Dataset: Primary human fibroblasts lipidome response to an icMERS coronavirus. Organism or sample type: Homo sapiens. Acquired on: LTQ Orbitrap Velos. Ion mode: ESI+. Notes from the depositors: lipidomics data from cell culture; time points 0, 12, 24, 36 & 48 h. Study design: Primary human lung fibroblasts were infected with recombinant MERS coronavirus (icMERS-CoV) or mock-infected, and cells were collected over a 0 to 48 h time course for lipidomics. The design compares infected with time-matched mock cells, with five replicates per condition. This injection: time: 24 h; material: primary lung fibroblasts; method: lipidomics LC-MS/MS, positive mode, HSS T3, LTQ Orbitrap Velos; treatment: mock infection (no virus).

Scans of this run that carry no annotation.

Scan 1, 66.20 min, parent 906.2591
dominant, > 30 %: 149.0450	221.0846	225.0433	281.0514	285.0099	299.0620	341.0180	355.0704	359.0288	429.0887.

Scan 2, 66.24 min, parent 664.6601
dominant, > 30 %: 608.4883	646.7374. intermediate, 10–30 %: 552.3981	607.6101	647.6625. minor, ≤ 10 %: 551.4385	629.6312.

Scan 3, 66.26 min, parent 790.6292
dominant, > 30 %: 184.0070	605.6512. intermediate, 10–30 %: 184.9796. minor, ≤ 10 %: 186.0526	648.9010	649.7314	666.7570	747.4609	772.8519.

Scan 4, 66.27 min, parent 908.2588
dominant, > 30 %: 149.0449	221.0845	225.0432	281.0513	299.0619	341.0177	355.0703	356.0706	357.0677	359.0286.

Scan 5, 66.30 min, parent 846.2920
dominant, > 30 %: 149.0449	221.0845	225.0431	239.0951	281.0512	299.0619. intermediate, 10–30 %: 207.0325	295.1031	355.0700. minor, ≤ 10 %: 369.1220.

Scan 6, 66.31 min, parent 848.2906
dominant, > 30 %: 149.0448	221.0843	225.0430	239.0949. intermediate, 10–30 %: 222.0850	223.0807	226.0431	281.0511	295.1030	299.0615.

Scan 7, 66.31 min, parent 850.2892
dominant, > 30 %: 149.0448	184.0734	221.0844	222.0849	223.0808	225.0430	226.0432	227.0392	239.0950. intermediate, 10–30 %: 283.0481.

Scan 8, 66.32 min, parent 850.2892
dominant, > 30 %: 221.0718	222.0662	223.0781	295.1150	296.1231	297.1273	369.2290	370.2003	371.1609	790.7544.

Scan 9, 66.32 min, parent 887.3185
dominant, > 30 %: 827.7236	868.8560	869.9628. intermediate, 10–30 %: 603.7940	688.8700	789.0021	803.7227	826.7877	831.9350	851.9710.

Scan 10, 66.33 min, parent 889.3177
dominant, > 30 %: 829.8377	830.6826. intermediate, 10–30 %: 504.5787	663.7724	705.8250	800.8774	847.3144	870.8312	872.0452	873.0764.

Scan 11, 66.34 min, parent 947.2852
dominant, > 30 %: 862.7870	888.8144	889.7072	929.8832	931.1034. intermediate, 10–30 %: 264.2779	692.0895	815.9531	888.0719	913.0113.

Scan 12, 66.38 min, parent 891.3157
dominant, > 30 %: 184.0735. minor, ≤ 10 %: 122.8878	126.8722	146.9825	169.8642	401.7341	445.1456	699.4902	707.5845	739.5417.

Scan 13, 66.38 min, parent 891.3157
dominant, > 30 %: 831.6755	832.6828. intermediate, 10–30 %: 184.0195	591.5385	707.6202	760.7518	804.6679	809.7227	872.7479. minor, ≤ 10 %: 606.8836.

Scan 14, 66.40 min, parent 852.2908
dominant, > 30 %: 184.0734. intermediate, 10–30 %: 185.0770. minor, ≤ 10 %: 124.9997	292.2999	293.3037	668.6241	792.6161.

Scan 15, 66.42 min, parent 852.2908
dominant, > 30 %: 183.9992	221.0243	223.0019	297.0904	371.1510	372.1740	373.1508	671.7901	792.7435	793.6782.

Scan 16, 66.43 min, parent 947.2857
dominant, > 30 %: 492.5341	816.8963	861.9791	862.8609	868.7988	887.7347	929.0889	930.0521. intermediate, 10–30 %: 763.9078	864.8085.

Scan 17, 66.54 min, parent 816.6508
dominant, > 30 %: 184.0294. intermediate, 10–30 %: 185.0032	676.8411	799.7664. minor, ≤ 10 %: 186.1151	758.7237.

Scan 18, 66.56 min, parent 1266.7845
dominant, > 30 %: 639.6794	677.6926	808.8692	952.7767	1018.0995	1066.1704	1117.2821	1141.0323	1207.6826	1249.1772.

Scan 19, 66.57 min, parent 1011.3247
dominant, > 30 %: 237.0793. intermediate, 10–30 %: 238.0797	239.0752. minor, ≤ 10 %: 124.0127	164.9769	188.1386	341.8822	605.1185	659.3209	825.8115.

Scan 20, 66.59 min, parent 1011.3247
dominant, > 30 %: 237.1001	239.0463	313.1919	408.4699	604.6345	952.1949	953.3631	966.0793	994.0773	995.1041.

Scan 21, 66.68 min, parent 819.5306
dominant, > 30 %: 184.0734. intermediate, 10–30 %: 185.0769	186.0776. minor, ≤ 10 %: 95.0851	124.9998	146.9811	187.0820.

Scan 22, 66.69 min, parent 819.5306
dominant, > 30 %: 184.0338	445.5197	634.8211	760.7695	800.9651	801.9453. intermediate, 10–30 %: 185.0089	186.1123	322.0107	760.0721.

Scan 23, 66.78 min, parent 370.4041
dominant, > 30 %: 353.4272. intermediate, 10–30 %: 147.1123	162.1891	190.2429	258.2243	260.3151	274.1691	282.2398	314.2998. minor, ≤ 10 %: 300.3332.

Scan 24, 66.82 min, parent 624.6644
dominant, > 30 %: 300.3407	356.4314	606.7769	607.7570. intermediate, 10–30 %: 296.3284	352.4297	357.4068	589.7151	605.7369. minor, ≤ 10 %: 368.4363.

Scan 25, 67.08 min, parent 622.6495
dominant, > 30 %: 622.6429. intermediate, 10–30 %: 267.2683	323.3309. minor, ≤ 10 %: 270.3158	282.3165	295.2993	326.3783	356.3879	450.5026	604.6379.

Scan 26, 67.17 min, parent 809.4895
dominant, > 30 %: 417.4965	435.4885	750.6997. intermediate, 10–30 %: 340.0383	749.6418. minor, ≤ 10 %: 184.0145	626.6641	791.9140	792.5567.

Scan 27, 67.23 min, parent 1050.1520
dominant, > 30 %: 524.5766	525.5799	526.5830. intermediate, 10–30 %: 268.3001	296.3313	297.3347. minor, ≤ 10 %: 269.3034	507.5694	508.5729	527.5862.

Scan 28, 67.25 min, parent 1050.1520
dominant, > 30 %: 524.8058	525.7114	526.6619.

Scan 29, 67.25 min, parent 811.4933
dominant, > 30 %: 146.9818	184.0733. intermediate, 10–30 %: 627.5269	627.5907	628.5332	751.4943	751.6066. minor, ≤ 10 %: 605.5504	752.5012	752.6107.

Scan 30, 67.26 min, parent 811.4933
dominant, > 30 %: 436.4792	751.6091	752.6019. intermediate, 10–30 %: 183.9702	417.4109	418.4500	435.4214	437.4705	627.5818	793.5773.

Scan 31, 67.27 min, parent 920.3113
dominant, > 30 %: 149.0449	221.0845	225.0431	239.0951	281.0512	299.0619. intermediate, 10–30 %: 207.0325	295.1031	355.0703. minor, ≤ 10 %: 167.0555.

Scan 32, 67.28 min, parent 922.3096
dominant, > 30 %: 149.0448	221.0844	225.0430	239.0951	281.0511	299.0618. intermediate, 10–30 %: 222.0850	223.0810	226.0432	295.1031.

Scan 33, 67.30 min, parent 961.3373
dominant, > 30 %: 943.9514	945.0141. intermediate, 10–30 %: 902.6823	926.0640	927.0738. minor, ≤ 10 %: 639.5552	818.9137	900.7755	925.2139	943.3089.

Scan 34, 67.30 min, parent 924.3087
dominant, > 30 %: 149.0448	221.0844	222.0851	223.0808	225.0430	227.0393	239.0951. intermediate, 10–30 %: 226.0434	281.0509	299.0616.

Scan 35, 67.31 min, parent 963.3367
dominant, > 30 %: 903.7704	945.9911. intermediate, 10–30 %: 655.8251	822.0612	878.1033	878.8086	902.7639	927.7614	929.0403	945.1291.

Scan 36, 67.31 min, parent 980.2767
dominant, > 30 %: 149.0449	221.0844	225.0431	239.0949	281.0511	299.0618	341.0177	355.0702	359.0285	415.0370.

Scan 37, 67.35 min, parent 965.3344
dominant, > 30 %: 655.8834	656.7889	880.7289	904.7916	905.8020	946.9134	947.9146. intermediate, 10–30 %: 291.2613	292.3174	683.7274.

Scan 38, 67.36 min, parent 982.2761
dominant, > 30 %: 149.0448	221.0845	225.0431	239.0948	281.0511	285.0091	299.0618	341.0173	355.0699	359.0283.

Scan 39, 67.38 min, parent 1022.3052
dominant, > 30 %: 963.8303	964.7482	1005.3466. intermediate, 10–30 %: 390.1006	497.0406	498.1097	525.5338	526.7697	839.7235	962.9392.

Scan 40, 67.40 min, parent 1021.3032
dominant, > 30 %: 496.5927	497.6051	524.6504	525.6307	961.6942	962.6587. intermediate, 10–30 %: 330.9358	389.1188	390.0454	838.6443.

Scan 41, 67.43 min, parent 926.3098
dominant, > 30 %: 223.0733	297.0921	370.2363	371.1044	372.1458	840.7471	865.7665	866.8441	907.8505	908.7990.

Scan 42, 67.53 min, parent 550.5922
dominant, > 30 %: 532.7519	533.7353. intermediate, 10–30 %: 267.3119. minor, ≤ 10 %: 268.3011	295.2899	298.3626	300.3567	350.4146	495.2514	531.8318.

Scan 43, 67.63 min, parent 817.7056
dominant, > 30 %: 184.0244. intermediate, 10–30 %: 185.0274	799.8456. minor, ≤ 10 %: 186.0323.

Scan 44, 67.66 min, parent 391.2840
dominant, > 30 %: 149.0023	279.1680. intermediate, 10–30 %: 71.0629	113.0809	167.0598	261.0490. minor, ≤ 10 %: 373.4273.

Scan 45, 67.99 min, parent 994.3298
dominant, > 30 %: 149.0450	221.0846	225.0432	239.0952	281.0513	299.0619. intermediate, 10–30 %: 207.0325	295.1033	355.0702. minor, ≤ 10 %: 167.0555.

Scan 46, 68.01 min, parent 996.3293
dominant, > 30 %: 149.0449	221.0845	225.0431	239.0951	299.0621. intermediate, 10–30 %: 222.0848	223.0809	226.0437	281.0512	295.1033.

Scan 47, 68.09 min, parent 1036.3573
dominant, > 30 %: 1019.2674	1020.0889. intermediate, 10–30 %: 277.2702	629.4823	879.5448	948.6795	975.0275	977.7307	1007.8741	1020.9929.

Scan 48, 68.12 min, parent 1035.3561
dominant, > 30 %: 430.3175	510.6675	511.8337	524.6668	525.7183	1018.1980. intermediate, 10–30 %: 627.6892	785.8484	839.7805	977.9814.

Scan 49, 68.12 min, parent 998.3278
dominant, > 30 %: 149.0447	221.0844	222.0847	223.0814	225.0431	239.0948. intermediate, 10–30 %: 226.0432	227.0388	281.0515	299.0624.

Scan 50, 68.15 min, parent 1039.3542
dominant, > 30 %: 436.4281	464.4224	575.7182	603.9678	986.9685	1005.0764	1021.4167	1022.2855. intermediate, 10–30 %: 979.9540	1008.0040.

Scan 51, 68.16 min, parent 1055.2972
dominant, > 30 %: 149.0449	221.0844	225.0432	239.0952	281.0511	285.0094	299.0619	341.0181	355.0697	359.0282.

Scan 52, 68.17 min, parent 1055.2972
dominant, > 30 %: 149.0448	221.0843	225.0431	281.0511	285.0097	299.0616	341.0173	355.0699	356.0704	359.0286.

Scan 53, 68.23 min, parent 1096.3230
dominant, > 30 %: 1038.1091	1079.1881. intermediate, 10–30 %: 486.3621	490.5950	605.8430	713.2569	1010.0312	1036.1680	1037.3120	1080.0621.

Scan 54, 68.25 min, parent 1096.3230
dominant, > 30 %: 1036.0269	1062.1827	1078.2063	1079.1257. intermediate, 10–30 %: 491.3596	805.7744	838.8695	1034.2314	1035.0640	1038.0605.

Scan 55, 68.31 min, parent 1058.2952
dominant, > 30 %: 355.1886	357.1784	431.2509	505.2317	805.7270	998.7901	1020.8237	1022.7047	1040.0984	1041.2242.

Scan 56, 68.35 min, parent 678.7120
dominant, > 30 %: 660.8276	661.7965. intermediate, 10–30 %: 366.4094	594.8431	643.8254. minor, ≤ 10 %: 269.2963	353.3814	367.4070	620.7659	622.5403.

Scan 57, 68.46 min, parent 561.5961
dominant, > 30 %: 534.8008	543.6740. intermediate, 10–30 %: 165.1572	351.4231	477.5596	505.7273	544.6893. minor, ≤ 10 %: 151.0736	207.2465	365.4272.

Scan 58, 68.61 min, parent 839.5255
dominant, > 30 %: 779.7220	780.6765. intermediate, 10–30 %: 778.8320. minor, ≤ 10 %: 183.9877	655.6998	656.7488	762.6292	781.3961	792.6455.

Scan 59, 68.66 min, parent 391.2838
dominant, > 30 %: 148.9220	279.1120. intermediate, 10–30 %: 113.0057	166.9714	261.0949. minor, ≤ 10 %: 71.0731	373.3597.

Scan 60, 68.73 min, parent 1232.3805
dominant, > 30 %: 311.0835	460.2102	598.5366	626.6198	667.6911	980.8149	981.9490	1197.0569	1215.4700	1216.1172.

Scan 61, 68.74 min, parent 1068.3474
dominant, > 30 %: 149.0449	221.0845	225.0431	239.0951	281.0512	299.0618. intermediate, 10–30 %: 207.0325	222.0848	226.0431	295.1033.

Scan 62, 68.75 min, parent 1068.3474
dominant, > 30 %: 149.0448	221.0843	225.0430	239.0950	281.0511	299.0616. intermediate, 10–30 %: 207.0324	295.1029	355.0700. minor, ≤ 10 %: 167.0554.

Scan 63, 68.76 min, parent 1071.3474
dominant, > 30 %: 149.0448	221.0844	222.0848	225.0430	239.0951	281.0513	299.0618. intermediate, 10–30 %: 223.0809	226.0431	227.0394.

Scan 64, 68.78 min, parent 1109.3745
dominant, > 30 %: 660.7975	838.0155	838.9232	1021.9531	1048.4933	1050.2078	1051.3489	1074.5881	1092.1407	1093.3859.

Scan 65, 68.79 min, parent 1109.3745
dominant, > 30 %: 504.4787	837.8024	1091.1306	1092.1777. intermediate, 10–30 %: 406.7159	505.4496	908.1255	1050.0901	1051.2469	1063.9742.

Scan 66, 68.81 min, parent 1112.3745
dominant, > 30 %: 843.9705	1052.2860	1077.1729	1094.1361	1095.1078. intermediate, 10–30 %: 845.7670	860.6837	987.0024	1014.0714	1053.1815.

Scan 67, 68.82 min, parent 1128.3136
dominant, > 30 %: 149.0447	221.0843	225.0430	281.0510	285.0096	299.0615	341.0175	355.0701	356.0701	359.0283.

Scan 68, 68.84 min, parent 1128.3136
dominant, > 30 %: 149.0448	221.0843	225.0430	239.0949	281.0511	285.0095	299.0617	341.0174	355.0699	359.0284.

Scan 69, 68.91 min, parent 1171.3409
dominant, > 30 %: 532.7001	534.5579	546.5328	618.7512	837.9572	919.8098	1013.1666	1153.6133. intermediate, 10–30 %: 770.8120	1112.0348.

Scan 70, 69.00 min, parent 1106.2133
dominant, > 30 %: 552.6090	553.6116	554.6146. minor, ≤ 10 %: 296.3316	297.3350	535.6016	555.6165.

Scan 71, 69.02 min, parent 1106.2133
dominant, > 30 %: 553.0594	553.7292. intermediate, 10–30 %: 554.4663. minor, ≤ 10 %: 536.2529.

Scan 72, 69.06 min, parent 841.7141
dominant, > 30 %: 183.9683	823.7687. intermediate, 10–30 %: 782.6932. minor, ≤ 10 %: 656.7109	764.6151	781.7554	783.7803.

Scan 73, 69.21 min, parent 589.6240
dominant, > 30 %: 571.7142. intermediate, 10–30 %: 151.1229	463.6702. minor, ≤ 10 %: 165.1492	193.2280	323.3832	407.4333	505.7396	519.7475	572.6654.

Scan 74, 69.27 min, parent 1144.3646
dominant, > 30 %: 281.1055	295.0599	369.1293	370.1069	371.1916. intermediate, 10–30 %: 282.0343	296.0816	297.1031	299.0727	592.8037.

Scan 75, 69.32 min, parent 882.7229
dominant, > 30 %: 561.5627	563.5247	741.8098	864.9603	865.7930. intermediate, 10–30 %: 609.4682	797.7654	822.7228	823.7604	839.6843.

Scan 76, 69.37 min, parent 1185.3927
dominant, > 30 %: 574.5342	575.6037	824.8351	928.7408	1051.2051	1123.1522	1142.7704	1151.7626	1167.0388	1168.1959.

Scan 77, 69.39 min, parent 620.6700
dominant, > 30 %: 284.2894	340.3965. intermediate, 10–30 %: 312.3507	602.7650	603.7113. minor, ≤ 10 %: 341.3848	354.3860.

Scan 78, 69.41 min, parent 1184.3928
dominant, > 30 %: 552.6860	574.7953	924.9794	1022.2151	1041.2277	1052.2349	1140.8110	1148.3853	1166.3184	1167.3153.

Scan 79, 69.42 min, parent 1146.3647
dominant, > 30 %: 552.7458	594.8369. intermediate, 10–30 %: 295.0475	297.2559	370.2154	371.1672	1128.0453. minor, ≤ 10 %: 281.0709	369.2302	1129.1963.

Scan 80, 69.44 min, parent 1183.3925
dominant, > 30 %: 312.3296	554.6339	555.5947	577.6366	827.9938	1123.2852	1124.4513	1137.3538	1139.3962	1165.3138.

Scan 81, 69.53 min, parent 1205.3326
dominant, > 30 %: 281.0346	355.0858	356.0815	357.0735	429.1105	430.1372	431.1422	503.1833	504.2689	1187.0778.

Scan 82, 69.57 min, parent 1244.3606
dominant, > 30 %: 616.6178	617.6620	618.6943	632.7571	640.6236	641.6882	693.0294	1184.3206	1226.2617. intermediate, 10–30 %: 639.8615.

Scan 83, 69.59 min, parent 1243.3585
dominant, > 30 %: 616.4952	640.6746	1225.1720	1226.4896. intermediate, 10–30 %: 607.4556	617.3916	639.4146	641.6249	1154.4659	1197.1299.

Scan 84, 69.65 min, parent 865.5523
dominant, > 30 %: 184.0734	681.6370	682.6426. intermediate, 10–30 %: 146.9818	340.0040	805.6257	806.6375. minor, ≤ 10 %: 95.0851	185.0769	680.6234.

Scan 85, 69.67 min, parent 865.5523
dominant, > 30 %: 473.4827	491.5954	805.7598	806.6749. intermediate, 10–30 %: 339.9644	552.6764	681.6542	807.6200	847.9430	856.7572.

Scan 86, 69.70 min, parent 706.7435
dominant, > 30 %: 184.0733. minor, ≤ 10 %: 95.0854	109.1008	123.1168	632.7111	688.7330.

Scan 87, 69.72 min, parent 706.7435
dominant, > 30 %: 671.8296	689.7840. intermediate, 10–30 %: 183.9978	653.8303	671.1539	688.8458. minor, ≤ 10 %: 167.0641	632.8531	648.7773	687.9763.

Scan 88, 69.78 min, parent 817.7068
dominant, > 30 %: 184.0165. intermediate, 10–30 %: 185.0048	799.8534. minor, ≤ 10 %: 186.0021.

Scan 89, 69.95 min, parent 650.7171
dominant, > 30 %: 633.7950. intermediate, 10–30 %: 632.8599. minor, ≤ 10 %: 139.1101	141.0468	153.1615	155.0280	167.1977	398.4604	631.8641.

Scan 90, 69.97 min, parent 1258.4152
dominant, > 30 %: 624.5874	632.3740	652.7861	655.8241	676.6741	705.9806	1113.1334	1200.0052	1241.2703	1242.2819.

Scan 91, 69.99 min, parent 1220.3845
dominant, > 30 %: 610.6805	1160.2781	1184.8112	1202.0514. intermediate, 10–30 %: 281.1578	510.6975	609.6301	616.6314	617.5853	1186.1294.

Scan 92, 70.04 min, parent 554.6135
dominant, > 30 %: 535.8311. minor, ≤ 10 %: 536.8795.

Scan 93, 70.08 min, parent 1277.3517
dominant, > 30 %: 281.1006	341.0562	355.1023	429.1959. intermediate, 10–30 %: 282.2143	356.1524	430.2548	431.2426	503.2520	504.2441.

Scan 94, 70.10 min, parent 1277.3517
dominant, > 30 %: 341.0969	355.1338	356.0714	429.1851	430.1068. intermediate, 10–30 %: 281.0391	325.0576	503.2193	1242.2256	1260.3643.

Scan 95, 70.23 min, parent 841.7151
dominant, > 30 %: 184.0237	823.8909. intermediate, 10–30 %: 782.0444. minor, ≤ 10 %: 586.6405	782.8896	783.9374	794.7263.

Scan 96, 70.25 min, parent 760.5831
dominant, > 30 %: 183.9825. intermediate, 10–30 %: 742.8416	743.8854. minor, ≤ 10 %: 496.4908	700.7305	703.6714	725.8022	741.8348.

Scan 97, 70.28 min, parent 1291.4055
dominant, > 30 %: 149.0447	221.0841	225.0429	239.0948	281.0510	299.0613. intermediate, 10–30 %: 222.0846	282.0509	295.1043. minor, ≤ 10 %: 300.0618.

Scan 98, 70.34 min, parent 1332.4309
dominant, > 30 %: 706.7761	723.6891	725.9001	771.7800	1049.2135	1169.3101	1245.4913	1273.2314	1315.7043	1316.5499.

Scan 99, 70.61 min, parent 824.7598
dominant, > 30 %: 550.6462	551.6143	552.6364	553.6468. intermediate, 10–30 %: 523.5997	524.6396	525.6589	549.6251	578.7106	579.6716.

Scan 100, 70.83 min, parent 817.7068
dominant, > 30 %: 184.0131. intermediate, 10–30 %: 184.9997	799.8839. minor, ≤ 10 %: 186.0007	560.6976	561.6431	581.8104	799.2407.

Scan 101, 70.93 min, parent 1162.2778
dominant, > 30 %: 580.6400	581.6432	582.6459. intermediate, 10–30 %: 583.6488. minor, ≤ 10 %: 563.6331.

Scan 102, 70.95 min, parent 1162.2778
dominant, > 30 %: 580.9599	581.8094	582.7153.

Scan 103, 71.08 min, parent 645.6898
dominant, > 30 %: 627.7173. intermediate, 10–30 %: 165.1200	618.7521. minor, ≤ 10 %: 207.2609	351.3887	407.4114	449.5247	519.6345	561.7145	575.7303.

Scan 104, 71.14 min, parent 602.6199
dominant, > 30 %: 247.2997	265.2992	321.3210	322.3660	349.4236	377.4405	378.3990	529.6461	584.7339	585.5974.

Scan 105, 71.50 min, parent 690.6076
dominant, > 30 %: 312.3259	340.3574. minor, ≤ 10 %: 95.0852	97.0998	111.1170	184.0739	284.2954	354.3683	368.3882	690.5992.

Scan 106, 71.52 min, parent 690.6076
dominant, > 30 %: 312.3197	340.3867. intermediate, 10–30 %: 673.0256	673.8864. minor, ≤ 10 %: 371.4544	631.6420	655.0406	662.0430	662.9359	672.3239.

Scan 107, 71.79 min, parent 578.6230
dominant, > 30 %: 239.1877	356.4239	548.7251	549.8060	560.6406	561.7191. intermediate, 10–30 %: 254.3170	272.2788	282.3498	569.6802.

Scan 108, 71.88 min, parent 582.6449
dominant, > 30 %: 563.7831	564.7628. minor, ≤ 10 %: 268.3369	269.3235.

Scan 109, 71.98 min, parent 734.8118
dominant, > 30 %: 717.7508. intermediate, 10–30 %: 184.0370. minor, ≤ 10 %: 167.1871	716.2880.

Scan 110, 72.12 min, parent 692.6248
dominant, > 30 %: 184.0731	356.3890. intermediate, 10–30 %: 97.1008	135.8181	144.8679	172.8153	207.9808	288.0334	570.5775	658.4698.

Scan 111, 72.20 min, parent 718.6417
dominant, > 30 %: 340.3573. intermediate, 10–30 %: 184.0734. minor, ≤ 10 %: 577.5181.

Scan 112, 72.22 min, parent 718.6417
dominant, > 30 %: 340.3974. intermediate, 10–30 %: 369.3760	370.3904	371.4022. minor, ≤ 10 %: 577.6191	700.9109	701.7620.

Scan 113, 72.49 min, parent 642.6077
dominant, > 30 %: 624.7622	625.6536. intermediate, 10–30 %: 230.1452	526.2509	537.6453	582.5272	584.5747	606.7833	614.5737	629.0379.

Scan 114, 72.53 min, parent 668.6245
dominant, > 30 %: 369.4193	370.4485	650.8376. intermediate, 10–30 %: 651.7847. minor, ≤ 10 %: 311.3803	581.0576	608.6367	610.2215	636.5456	649.8774.

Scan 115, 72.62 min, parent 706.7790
dominant, > 30 %: 184.0734. intermediate, 10–30 %: 356.3896	706.7895. minor, ≤ 10 %: 300.1436	338.3765	447.0976	466.5293	519.9519	534.5669.

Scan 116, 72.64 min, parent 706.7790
dominant, > 30 %: 688.6994	689.8403. intermediate, 10–30 %: 184.0441	552.6366. minor, ≤ 10 %: 565.6954	579.6426	580.5877	618.8658	646.2279	648.1497.

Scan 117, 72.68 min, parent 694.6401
dominant, > 30 %: 369.4028	370.4269	677.8049. intermediate, 10–30 %: 676.9124. minor, ≤ 10 %: 327.3845	597.8726	598.6928	635.2398	650.9189	676.1873.

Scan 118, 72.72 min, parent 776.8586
dominant, > 30 %: 759.8680. intermediate, 10–30 %: 758.8092. minor, ≤ 10 %: 167.1564	169.0611	183.1869	184.0117	195.1893	211.1879	385.3761	392.3085.
